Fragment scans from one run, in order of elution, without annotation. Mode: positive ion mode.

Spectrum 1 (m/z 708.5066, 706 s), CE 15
243.1565|68.0,278.8330|53.0,403.2387|40.4,436.9396|41.8,459.7942|61.3,486.7976|54.5,495.2769|50.1,500.3253|41.1,516.7509|96.4,551.3421|46.2,558.3401|62.0,558.9999|61.3,570.2825|88.2,571.3457|50.1,572.6922|55.3,580.7040|51.5,585.6984|54.5,591.9616|62.0,594.9562|58.3,641.0499|60.5,641.0759|59.0,648.8815|60.5,657.0601|48.6,659.0930|50.8,660.1603|56.8,661.8207|68.0,667.4250|43.3,673.4160|45.6,675.7723|47.5,679.9218|77.0,684.7594|57.5,687.7364|66.5,689.4321|41.8,696.9282|67.2,696.9452|100.0,701.5382|50.1

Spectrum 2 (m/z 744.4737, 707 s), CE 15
60.0059|26.3,498.8122|27.2,507.8256|34.9,509.3458|23.6,558.3063|22.6,654.3941|36.6,663.0998|44.2,668.4150|33.6,682.4356|46.5,684.7531|31.2,685.2646|22.9,714.6402|75.1,714.9462|50.5,720.3729|77.8,723.1820|32.3,723.6212|22.9,724.1772|40.2,724.4590|39.9,726.7192|36.6,730.1205|53.2,731.0472|58.8,731.8721|30.9,731.8857|37.9,732.2630|35.6,732.3307|87.7,733.0492|23.9,733.6326|50.5,734.6334|29.2,735.5193|29.2,736.4682|27.9,736.8369|56.8,738.4532|32.6,738.6548|69.8,740.1418|35.6,740.4482|25.6,744.4637|100.0

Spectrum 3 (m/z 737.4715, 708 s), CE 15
295.1997|36.8,394.4281|64.2,449.9546|44.1,459.9444|42.6,559.5751|35.3,562.0173|32.8,563.0245|32.8,568.5200|73.5,578.3442|48.8,584.1130|42.1,587.1617|63.7,605.3488|64.7,623.3862|35.3,637.2932|33.3,648.3910|38.7,675.4253|41.6,678.9106|45.6,688.0480|58.8,696.2620|45.6,699.9258|46.1,703.4522|68.1,706.0331|35.3,706.5950|42.6,713.6164|35.8,718.6606|38.7,722.9294|43.6,726.2576|50.9,726.2927|35.3,726.4683|46.6,726.8599|40.2,727.0865|55.4,729.1209|100.0,735.8481|55.9,735.9598|36.8,737.4611|50.7,737.4743|65.9

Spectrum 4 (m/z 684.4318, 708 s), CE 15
89.0595|25.1,151.0852|21.5,229.1390|20.9,242.0466|36.1,329.2959|21.5,411.2531|36.1,441.4972|25.1,468.7702|27.2,516.3121|25.1,522.3008|39.8,541.8364|21.5,544.6555|24.6,546.6942|21.5,553.6814|27.2,555.5140|47.1,582.3696|28.3,619.8985|39.8,632.3992|47.1,633.4038|24.1,634.6302|31.9,638.6125|38.2,641.4134|23.0,659.9294|30.9,660.5809|51.8,665.9831|100.0,669.7733|26.2,669.9082|57.1,675.2627|47.6,675.9935|42.4,676.6348|38.8,677.6968|59.7,679.2194|23.0,680.4230|31.9,682.4468|34.1,684.4241|51.8

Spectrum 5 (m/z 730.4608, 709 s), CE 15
133.0869|51.0,401.7570|29.2,460.3033|30.7,507.8207|47.5,512.3011|38.6,581.7518|47.0,585.8515|26.7,593.7996|100.0,600.7385|49.0,609.0522|39.1,621.7254|39.1,640.4061|40.1,649.9123|26.2,659.6647|40.6,679.0400|26.7,680.4164|28.2,683.7734|32.2,688.1053|51.5,700.4348|41.1,706.7572|29.7,708.2362|27.7,709.8303|33.2,714.2045|28.2,717.4496|54.5,717.6711|48.0,717.7715|38.6,718.6149|29.7,719.3885|27.2,721.1192|33.2,726.7701|25.7,728.5033|32.7,728.8632|26.7

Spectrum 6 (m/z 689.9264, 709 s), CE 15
131.0920|34.9,268.0845|37.9,309.2793|40.9,384.4033|40.1,409.7421|56.0,417.2478|42.0,424.9129|70.4,430.7714|40.9,479.3081|39.4,485.5502|72.0,493.9915|50.7,494.2964|40.1,533.3473|39.4,539.8579|44.7,547.3332|54.5,552.3432|85.6,568.3361|38.6,576.3672|35.6,576.6852|39.4,587.8943|44.7,596.1798|53.0,596.8813|34.9,607.8529|35.6,611.0389|51.5,631.8970|34.9,640.8843|41.7,644.6791|54.5,646.0570|40.9,652.7222|57.6,658.8243|100.0,665.0911|56.0,669.0732|79.5,669.4073|44.7,674.9370|56.0,680.6637|54.5,681.6653|61.3

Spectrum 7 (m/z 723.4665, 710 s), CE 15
89.0596|41.0,191.1284|36.2,305.1919|43.1,322.7271|43.1,339.8082|61.2,401.2458|55.6,408.7554|40.6,447.3900|36.2,505.3127|53.7,571.8387|36.9,579.1047|51.9,581.1500|61.9,603.7004|58.1,607.7670|40.6,614.7846|54.4,622.4616|43.7,623.7910|48.7,629.2499|38.8,638.8940|37.5,639.3729|43.7,640.7460|38.8,651.3217|39.4,655.0005|50.6,669.0405|44.4,672.4070|55.0,674.4118|44.4,687.1304|56.9,687.4517|100.0,692.7655|58.1,699.4221|81.2,704.3465|38.1,710.0809|40.6,712.8322|41.9,714.9478|51.9,717.6647|50.6,723.4721|40.3

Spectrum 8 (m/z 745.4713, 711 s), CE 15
59.0484|43.6,219.1371|53.9,328.2096|40.0,421.2624|44.2,435.0274|47.9,518.7606|45.5,519.3148|45.5,533.3433|44.8,555.1094|47.9,557.3445|41.2,575.5068|98.1,594.6509|35.1,603.0206|53.9,624.1857|80.6,634.9141|39.4,655.1128|44.2,658.8872|39.4,674.4033|42.4,675.9344|41.8,684.6769|37.0,700.1703|35.1,700.2322|41.2,707.2822|61.2,712.0708|47.9,716.7136|64.8,727.2018|87.9,732.2600|100.0,733.2881|69.1,740.1884|55.7,742.1363|35.1,743.2061|83.0,743.6874|51.5,745.4744|45.5

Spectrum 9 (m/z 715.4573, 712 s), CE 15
313.1744|44.0,367.2375|35.3,380.4585|30.4,418.2533|40.2,438.5171|43.5,445.2777|34.8,469.2971|42.9,490.3004|31.0,530.5346|48.9,531.3411|31.0,531.5679|40.8,558.2374|61.4,561.8589|29.9,569.0172|35.9,574.0347|40.2,585.3751|42.4,588.1785|29.9,591.8618|37.0,595.5605|39.7,608.6627|48.9,612.3748|58.7,614.6198|38.0,642.5579|73.9,643.4042|30.4,650.6592|53.3,660.3282|46.7,677.0906|100.0,684.3496|62.0,691.9238|40.8,692.2592|35.9,702.0466|41.9,705.0103|57.6,705.9797|35.9,706.6082|53.8,706.9493|69.0,707.4290|32.1

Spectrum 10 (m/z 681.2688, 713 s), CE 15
87.0453|42.0,106.9528|33.8,311.2279|37.5,373.2171|50.0,416.7632|36.6,435.7750|91.1,444.7704|33.0,450.0696|67.0,457.2858|74.1,470.2977|58.9,474.3036|38.4,485.3001|49.1,498.6549|42.0,498.7296|38.4,505.3157|38.4,566.7897|39.3,574.3653|100.0,600.3615|50.9,607.1744|61.6,611.8904|36.6,617.0157|34.8,621.3954|53.6,621.6229|58.0,623.5829|33.9,631.3920|76.8,631.6807|45.5,632.0671|39.3,632.3726|92.0,632.8884|81.2,636.3853|37.9,643.2525|47.3,649.4052|36.6,650.1865|56.2,654.4079|42.0,658.1626|39.3,681.2642|54.9

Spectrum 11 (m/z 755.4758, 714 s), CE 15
184.0730|71.9,410.2612|43.3,411.2545|69.1,484.3182|49.3,521.1277|34.1,522.9911|24.0,531.3206|25.8,539.9874|30.9,544.5822|22.6,558.0004|23.0,563.3469|24.4,568.0183|22.6,581.6198|41.5,606.3817|36.0,608.4501|27.2,617.3472|23.9,617.3589|32.8,621.3824|100.0,621.8834|26.3,628.3797|35.5,630.0557|23.0,668.4142|25.3,681.9683|24.0,713.8488|27.7,714.8470|23.0,716.9340|24.9,719.6984|31.8,724.9512|29.9,725.6590|39.6,728.6214|42.8,731.7631|67.7,737.6872|31.8,740.1885|34.6,747.0795|91.2,749.1309|28.1,755.4744|66.0

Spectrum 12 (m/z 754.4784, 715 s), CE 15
171.1174|22.8,411.2713|24.1,427.2550|34.0,474.1132|41.5,474.9606|30.3,495.4714|35.4,518.5640|49.7,521.6571|28.9,523.9857|42.5,562.3929|25.5,591.3542|22.1,648.6312|22.4,656.9124|30.3,692.9487|26.2,696.4332|23.5,700.6927|35.4,703.9582|30.6,709.1259|59.2,723.8387|26.5,726.6109|41.8,727.7493|100.0,728.6241|22.8,729.1343|36.4,737.9584|27.9,738.6611|54.8,741.0569|32.0,741.8589|34.7,742.6072|63.6,743.7795|23.8,744.2782|36.4,745.4618|23.1,746.3020|26.5,747.0425|24.5,748.8586|26.5,749.8336|57.5,752.8834|29.6

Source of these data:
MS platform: Waters SYNAPT G2-S
